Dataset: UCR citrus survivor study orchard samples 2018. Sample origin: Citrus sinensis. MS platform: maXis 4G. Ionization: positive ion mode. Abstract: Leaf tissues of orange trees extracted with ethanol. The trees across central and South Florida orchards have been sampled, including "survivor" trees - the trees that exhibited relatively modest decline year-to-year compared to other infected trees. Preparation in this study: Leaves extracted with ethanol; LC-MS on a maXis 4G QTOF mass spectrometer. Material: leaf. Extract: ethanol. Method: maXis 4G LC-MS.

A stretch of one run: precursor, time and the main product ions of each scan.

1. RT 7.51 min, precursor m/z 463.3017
BEGIN PEAKS
173.0847 <5>
227.1543 <5>
229.0809 <6>
336.2574 <10>
422.9708 <6>
427.3199 <6>
445.2969 <12>
460.3404 <6>
461.2952 <11>
463.3046 <100>
END PEAKS

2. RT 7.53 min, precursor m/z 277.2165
BEGIN PEAKS
81.0340 <12>
109.1011 <11>
133.1007 <12>
151.1143 <23>
163.1461 <15>
179.1440 <16>
249.2168 <16>
274.0562 <11>
274.0861 <16>
277.2142 <100>
END PEAKS

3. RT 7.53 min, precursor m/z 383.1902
BEGIN PEAKS
123.1180 <19>
175.1182 <58>
257.0799 <18>
313.1418 <100>
314.1612 <19>
361.6965 <19>
371.1044 <36>
379.0701 <18>
381.1826 <31>
383.1948 <30>
END PEAKS

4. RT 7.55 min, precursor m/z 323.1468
BEGIN PEAKS
161.0978 <6>
281.0800 <64>
282.0816 <9>
290.1424 <6>
294.0712 <6>
299.0861 <7>
300.0946 <6>
303.1421 <7>
321.2477 <5>
323.1487 <100>
END PEAKS

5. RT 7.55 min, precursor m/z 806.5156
BEGIN PEAKS
333.1623 <6>
388.0978 <6>
438.4947 <6>
441.1565 <11>
476.3229 <6>
483.2450 <8>
577.2839 <6>
778.5081 <9>
803.4976 <7>
806.5172 <100>
END PEAKS

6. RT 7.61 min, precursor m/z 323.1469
BEGIN PEAKS
263.0629 <5>
263.2471 <4>
281.0777 <69>
282.0815 <18>
290.0866 <6>
294.0744 <5>
297.1187 <5>
299.0901 <13>
302.1776 <6>
323.1472 <100>
END PEAKS

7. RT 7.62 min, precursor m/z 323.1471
BEGIN PEAKS
123.0817 <4>
157.0625 <7>
191.0668 <4>
255.0716 <5>
281.0797 <67>
282.0841 <15>
297.1141 <6>
299.0920 <11>
321.2422 <9>
323.1485 <100>
END PEAKS

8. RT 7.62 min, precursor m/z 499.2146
BEGIN PEAKS
136.9303 <21>
164.9614 <19>
182.9735 <39>
200.1068 <23>
229.0908 <19>
317.1814 <46>
335.1858 <32>
425.1771 <23>
471.1833 <28>
499.2156 <100>
END PEAKS

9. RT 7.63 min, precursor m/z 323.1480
BEGIN PEAKS
203.1752 <5>
213.0540 <6>
241.0504 <12>
271.1034 <5>
281.0810 <60>
282.0819 <11>
285.1215 <8>
290.1001 <5>
294.0663 <6>
323.1483 <100>
END PEAKS

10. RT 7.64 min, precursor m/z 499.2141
BEGIN PEAKS
117.0687 <20>
136.9286 <29>
149.1324 <24>
164.9617 <48>
218.9949 <31>
239.0043 <29>
317.1786 <50>
335.1913 <28>
497.2574 <27>
499.2088 <100>
END PEAKS

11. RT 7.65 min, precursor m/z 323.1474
BEGIN PEAKS
175.0416 <6>
241.0460 <7>
250.1108 <6>
271.0980 <8>
281.0809 <41>
282.0831 <9>
290.0827 <8>
294.0704 <11>
299.0879 <11>
323.1487 <100>
END PEAKS

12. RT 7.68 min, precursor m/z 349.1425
BEGIN PEAKS
136.0644 <8>
151.0748 <7>
177.1102 <7>
223.2123 <7>
278.0350 <7>
282.1603 <8>
289.1224 <7>
333.2298 <8>
347.2427 <8>
349.1413 <100>
END PEAKS

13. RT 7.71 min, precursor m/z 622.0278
BEGIN PEAKS
461.2253 <12>
475.1737 <11>
547.2365 <13>
575.2269 <10>
591.2227 <38>
592.2272 <18>
593.2430 <16>
607.2574 <43>
608.2481 <12>
622.0300 <100>
END PEAKS

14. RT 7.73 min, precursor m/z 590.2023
BEGIN PEAKS
268.0612 <14>
282.0714 <10>
294.0730 <8>
308.0886 <12>
310.0706 <8>
310.1094 <20>
361.2341 <7>
549.2446 <10>
560.1686 <7>
590.2045 <100>
END PEAKS

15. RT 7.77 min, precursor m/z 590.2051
BEGIN PEAKS
164.9625 <15>
167.0726 <15>
273.0577 <15>
294.0743 <18>
308.0902 <21>
322.0740 <17>
345.2491 <17>
349.1336 <17>
587.4122 <18>
590.2017 <100>
END PEAKS

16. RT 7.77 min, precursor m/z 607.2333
BEGIN PEAKS
81.0325 <8>
81.0598 <7>
85.0640 <7>
299.0977 <8>
346.2448 <8>
349.1402 <100>
350.1430 <34>
475.2095 <9>
605.3899 <13>
605.4358 <21>
END PEAKS

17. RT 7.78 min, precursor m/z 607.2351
BEGIN PEAKS
158.0120 <6>
223.0069 <5>
267.0686 <6>
280.1387 <9>
346.2466 <15>
349.1425 <100>
350.1471 <33>
351.1460 <8>
403.2061 <9>
605.4375 <13>
END PEAKS

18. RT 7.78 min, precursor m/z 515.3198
BEGIN PEAKS
180.0783 <7>
185.1335 <9>
227.2050 <7>
257.9670 <9>
259.0973 <19>
273.8159 <6>
356.1680 <6>
513.2562 <8>
513.3555 <11>
515.3197 <100>
END PEAKS

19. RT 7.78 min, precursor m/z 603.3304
BEGIN PEAKS
125.0571 <28>
243.1694 <61>
281.1330 <32>
345.2372 <71>
346.2439 <32>
349.1378 <100>
379.0661 <23>
557.2399 <25>
600.4086 <38>
603.3273 <32>
END PEAKS

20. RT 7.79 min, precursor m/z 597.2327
BEGIN PEAKS
159.1208 <28>
165.0928 <46>
171.1165 <28>
173.1324 <32>
229.0837 <46>
247.1658 <30>
296.0963 <32>
525.2360 <28>
526.2600 <38>
597.2333 <100>
END PEAKS

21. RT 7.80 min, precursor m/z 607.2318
BEGIN PEAKS
81.0314 <13>
250.1657 <15>
281.0800 <10>
345.2383 <12>
346.2434 <9>
349.1440 <100>
350.1432 <42>
363.1996 <8>
420.2040 <9>
605.4323 <16>
END PEAKS

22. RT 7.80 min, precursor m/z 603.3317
BEGIN PEAKS
125.0554 <26>
243.1745 <44>
257.0817 <19>
271.1126 <19>
281.0754 <24>
345.2425 <100>
349.1423 <85>
350.1433 <19>
583.4187 <17>
601.4120 <27>
END PEAKS

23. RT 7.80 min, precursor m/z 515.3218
BEGIN PEAKS
111.1142 <16>
161.0593 <14>
178.8916 <14>
217.0508 <14>
303.0208 <13>
429.6560 <12>
467.3853 <14>
477.0583 <14>
512.3392 <21>
515.3168 <100>
END PEAKS

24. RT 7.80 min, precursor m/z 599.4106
BEGIN PEAKS
83.0833 <21>
243.1806 <23>
334.2196 <27>
343.2232 <22>
345.2403 <46>
507.3100 <27>
585.3702 <22>
597.2338 <100>
597.2960 <32>
599.4144 <60>
END PEAKS

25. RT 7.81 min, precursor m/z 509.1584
BEGIN PEAKS
229.0851 <6>
251.0681 <51>
269.0811 <13>
281.0779 <100>
282.0829 <24>
299.0930 <19>
300.0932 <8>
453.1926 <7>
507.2934 <7>
507.3778 <5>
END PEAKS

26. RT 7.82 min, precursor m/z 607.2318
BEGIN PEAKS
81.0310 <16>
125.0565 <18>
281.0833 <17>
299.0873 <6>
301.0746 <9>
345.2408 <13>
346.2554 <6>
349.1399 <100>
350.1519 <18>
605.4326 <14>
END PEAKS

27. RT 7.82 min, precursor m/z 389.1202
BEGIN PEAKS
167.0548 <31>
207.0340 <24>
223.0643 <100>
225.0441 <29>
281.0522 <21>
297.0802 <17>
299.0563 <20>
331.0804 <20>
349.1433 <29>
389.1247 <77>
END PEAKS

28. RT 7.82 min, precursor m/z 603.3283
BEGIN PEAKS
125.0568 <17>
233.7846 <19>
243.1724 <30>
345.2381 <91>
349.1418 <100>
390.1400 <23>
392.2642 <17>
484.2274 <18>
600.4194 <47>
601.4035 <19>
END PEAKS

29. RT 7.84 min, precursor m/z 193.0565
BEGIN PEAKS
134.0618 <25>
135.0449 <100>
146.9709 <23>
151.0143 <15>
152.0282 <37>
152.9644 <15>
161.0424 <48>
166.0889 <17>
170.0406 <15>
179.0412 <16>
END PEAKS

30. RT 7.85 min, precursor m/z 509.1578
BEGIN PEAKS
227.2065 <5>
251.0684 <32>
269.0749 <8>
281.0797 <100>
282.1053 <7>
299.0848 <15>
417.1687 <6>
435.1778 <6>
465.3332 <12>
507.3318 <35>
END PEAKS
